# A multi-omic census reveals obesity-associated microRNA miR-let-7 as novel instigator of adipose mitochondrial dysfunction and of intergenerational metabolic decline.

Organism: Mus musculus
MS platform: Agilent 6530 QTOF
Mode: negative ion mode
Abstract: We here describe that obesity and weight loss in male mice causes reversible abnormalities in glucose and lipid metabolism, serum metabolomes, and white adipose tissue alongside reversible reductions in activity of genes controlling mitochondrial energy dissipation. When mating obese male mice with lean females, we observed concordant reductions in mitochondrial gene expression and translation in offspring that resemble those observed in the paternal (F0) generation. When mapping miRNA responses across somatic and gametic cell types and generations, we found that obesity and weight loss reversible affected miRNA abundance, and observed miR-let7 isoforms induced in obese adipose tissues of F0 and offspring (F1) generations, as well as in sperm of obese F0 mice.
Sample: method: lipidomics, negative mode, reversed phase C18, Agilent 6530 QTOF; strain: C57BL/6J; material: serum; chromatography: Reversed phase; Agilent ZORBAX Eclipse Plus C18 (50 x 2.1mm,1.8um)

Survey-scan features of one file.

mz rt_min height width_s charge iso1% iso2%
984.606 6.02 1.1e3 8 - - -
369.299 6.03 2.7e3 9 1 30 -
902.601 6.03 2.2e3 7 1 52 -
976.622 6.03 2.0e3 9 1 61 41
415.305 6.03 1.4e3 69 - - -
212.096 6.03 1.1e3 3 - - -
455.010 6.03 1.0e3 7 - - -
770.605 6.04 2.0e3 7 1 53 -
223.140 6.04 1.9e3 3 - - -
381.298 6.04 1.3e3 5 - - -
129.055 6.04 1.1e3 17 - - -
637.468 6.04 1.8e3 8 1 42 -
564.435 6.04 1.6e3 6 - - -
1012.552 6.05 2.3e3 5 1 60 -
309.174 6.05 1.9e3 9 - - -
760.529 6.05 1.8e3 13 1 53 -
925.657 6.05 1.7e3 14 - - -
577.448 6.05 1.3e3 6 - - -
930.551 6.06 2.7e3 6 - - -
269.089 6.06 1.9e3 7 - - -
155.003 6.07 1.8e3 3 - - -
830.546 6.07 1.1e3 3 - - -
138.019 6.08 1.3e3 20 - - -
1028.609 6.08 1.3e3 10 - - -
850.553 6.09 1.8e3 6 1 31 -
931.557 6.09 1.5e3 6 1 41 -
826.626 6.09 1.2e3 5 1 56 -
736.527 6.09 1.0e3 13 - - -
773.561 6.09 2.7e3 5 1 70 -
113.070 6.09 2.2e3 14 - - -
642.565 6.09 1.4e3 8 1 52 -
1117.636 6.09 1.1e3 9 - - -
597.352 6.09 1.1e3 12 1 54 44
1198.634 6.09 1.1e3 9 - - -
840.645 6.10 1.2e3 6 - - -
455.013 6.10 1.2e3 9 - - -
382.011 6.10 1.2e3 36 - - -
1192.617 6.10 1.2e3 13 1 54 -
1110.611 6.10 1.2e3 11 1 62 -
159.975 6.11 1.7e3 16 - - -
798.640 6.11 1.4e3 6 1 52 -
826.638 6.11 1.0e3 2 - - -
225.006 6.12 2.3e3 21 - - -
269.090 6.12 2.1e3 21 - - -
253.030 6.12 2.0e3 37 - - -
101.001 6.12 1.9e3 7 - - -
1116.629 6.12 1.8e3 8 - - -
393.372 6.12 1.4e3 13 - - -
403.003 6.12 1.4e3 16 - - -
212.099 6.12 1.3e3 19 - - -
417.035 6.12 1.1e3 20 - - -
121.030 6.13 1.9e3 83 - - -
430.155 6.13 1.3e3 15 - - -
319.231 6.13 1.2e3 3 - - -
482.149 6.13 1.2e3 27 - - -
358.996 6.13 1.2e3 9 - - -
233.029 6.13 1.2e3 12 - - -
179.056 6.14 2.0e3 22 - - -
195.084 6.14 1.6e3 11 - - -
449.005 6.14 1.2e3 5 - - -
217.164 6.14 1.1e3 7 - - -
285.180 6.14 2.4e3 73 - - -
702.541 6.14 2.0e3 8 - - -
335.033 6.14 1.9e3 29 - - -
421.154 6.14 1.6e3 20 - - -
423.136 6.14 1.1e3 6 - - -
566.451 6.14 1.1e3 7 - - -
817.582 6.14 1.1e3 9 - - -
940.628 6.15 2.0e3 9 1 53 -
305.214 6.17 2.8e3 83 1 21 -
565.446 6.17 2.7e3 7 - - -
288.014 6.17 1.9e3 7 - - -
171.134 6.17 1.5e3 14 - - -
240.095 6.17 1.1e3 6 - - -
595.540 6.18 2.8e3 7 - - -
294.178 6.18 1.5e3 30 - - -
792.554 6.18 2.8e3 8 1 46 -
876.615 6.18 1.9e3 9 1 62 -
409.309 6.18 1.5e3 52 - - -
464.012 6.18 1.1e3 21 - - -
466.311 6.19 1.3e3 16 - - -
906.622 6.20 1.7e3 11 1 63 41
822.583 6.20 1.6e3 10 - - -
353.209 6.20 1.4e3 7 - - -
1092.631 6.21 2.8e3 10 1 59 33
389.289 6.21 2.0e3 251 1 27 -
309.178 6.21 1.8e3 4 - - -
772.586 6.21 1.6e3 12 - - -
1174.632 6.21 1.6e3 11 1 60 -
596.539 6.21 1.5e3 7 - - -
447.203 6.21 1.3e3 23 - - -
832.601 6.21 1.2e3 5 - - -
828.652 6.22 1.2e3 7 1 71 -
202.032 6.22 1.2e3 8 - - -
1250.619 6.22 1.0e3 9 1 61 -
930.631 6.23 2.5e3 10 1 34 -
1086.615 6.23 1.6e3 10 1 58 36
852.610 6.23 1.4e3 6 - - -
1004.613 6.23 1.8e3 9 1 66 -
269.244 6.23 1.6e3 28 - - -
1168.617 6.23 1.5e3 12 1 65 -
447.036 6.23 1.2e3 4 - - -
952.664 6.25 2.2e3 7 - - -
830.628 6.25 1.8e3 11 - - -
203.029 6.25 1.4e3 5 - - -
101.019 6.25 1.2e3 4 - - -
951.675 6.26 2.9e3 8 - - -
769.558 6.26 1.5e3 7 - - -
283.033 6.27 1.8e3 29 - - -
431.176 6.27 1.1e3 6 - - -
667.515 6.27 1.1e3 21 - - -
511.349 6.28 1.7e3 40 1 41 -
1033.677 6.28 1.3e3 7 - - -
288.014 6.28 1.5e3 5 - - -
221.007 6.28 1.2e3 6 - - -
209.004 6.30 2.1e3 72 - - -
832.645 6.30 1.6e3 6 - - -
463.373 6.30 1.5e3 11 - - -
878.628 6.31 2.3e3 9 1 44 -
340.124 6.31 2.0e3 67 - - -
203.026 6.31 1.7e3 26 - - -
430.154 6.31 1.2e3 8 - - -
423.137 6.32 1.2e3 5 - - -
756.617 6.32 1.2e3 6 - - -
447.032 6.32 1.1e3 6 - - -
831.653 6.33 2.7e3 9 - - -
790.593 6.33 1.7e3 7 1 48 67
195.081 6.34 1.5e3 8 - - -
247.168 6.34 1.3e3 7 - - -
341.110 6.35 2.9e3 65 - - -
786.641 6.35 1.2e3 7 - - -
824.641 6.35 1.2e3 5 1 59 -
358.997 6.36 1.5e3 16 - - -
280.977 6.36 1.1e3 16 - - -
403.002 6.36 1.0e3 2 - - -
1085.721 6.37 1.7e3 6 - - -
939.672 6.37 1.6e3 9 - - -
431.183 6.38 1.1e3 16 - - -
195.990 6.38 1.1e3 23 - - -
808.549 6.38 2.1e3 7 1 54 -
217.122 6.38 1.8e3 2 - - -
886.553 6.38 1.1e3 6 - - -
1020.557 6.39 2.4e3 8 1 61 -
481.423 6.39 2.1e3 15 1 40 -
1086.720 6.39 1.2e3 6 1 66 -
938.554 6.40 2.5e3 6 1 68 -
297.082 6.40 1.2e3 18 - - -
202.031 6.40 1.2e3 3 - - -
225.004 6.41 1.8e3 4 - - -
900.669 6.41 1.3e3 7 1 65 -
914.554 6.42 2.1e3 7 - - -
745.556 6.42 2.1e3 7 - - -
884.637 6.42 1.3e3 11 - - -
997.555 6.42 1.1e3 5 - - -
862.624 6.43 1.5e3 4 1 56 -
221.000 6.43 1.4e3 3 - - -
791.018 6.43 1.1e3 7 - - -
810.562 6.43 1.9e3 6 1 65 -
819.614 6.43 1.8e3 9 - - -
353.203 6.43 1.8e3 16 - - -
626.568 6.43 1.8e3 12 - - -
996.554 6.43 1.6e3 7 1 67 -
319.229 6.43 1.3e3 78 - - -
531.438 6.43 1.3e3 6 - - -
325.183 6.43 1.2e3 22 - - -
382.375 6.44 2.0e3 20 - - -
277.183 6.45 2.7e3 92 - - -
545.453 6.45 2.3e3 9 1 40 -
401.137 6.45 1.4e3 44 - - -
311.166 6.45 1.4e3 13 - - -
940.584 6.46 2.7e3 6 1 49 -
852.630 6.46 1.4e3 9 1 57 -
930.643 6.47 1.1e3 6 1 64 -
115.036 6.47 1.1e3 5 - - -
113.070 6.47 2.9e3 7 - - -
1022.572 6.47 2.4e3 7 1 51 -
430.156 6.47 1.6e3 33 - - -
415.306 6.47 1.3e3 3 - - -
225.005 6.48 1.6e3 2 - - -
233.029 6.48 1.6e3 17 - - -
520.907 6.48 1.4e3 5 - - -
965.998 6.48 1.2e3 45 - - -
998.567 6.48 1.2e3 10 - - -
792.858 6.48 1.1e3 44 - - -
860.620 6.49 2.1e3 6 - - -
983.015 6.49 1.6e3 45 - - -
1036.644 6.49 1.4e3 15 1 68 -
777.786 6.49 1.1e3 3 - - -
1104.578 6.50 1.1e3 9 1 64 -
1118.670 6.50 1.1e3 8 1 60 -
622.475 6.51 2.5e3 17 1 30 -
138.020 6.51 1.5e3 29 - - -
954.642 6.52 2.7e3 16 1 56 -
916.570 6.52 1.6e3 6 1 53 -
667.595 6.52 1.3e3 10 - - -
174.001 6.52 1.5e3 21 - - -
563.462 6.52 1.1e3 6 - - -
801.568 6.53 1.2e3 6 - - -
397.228 6.53 1.1e3 8 - - -
956.660 6.54 2.0e3 8 - - -
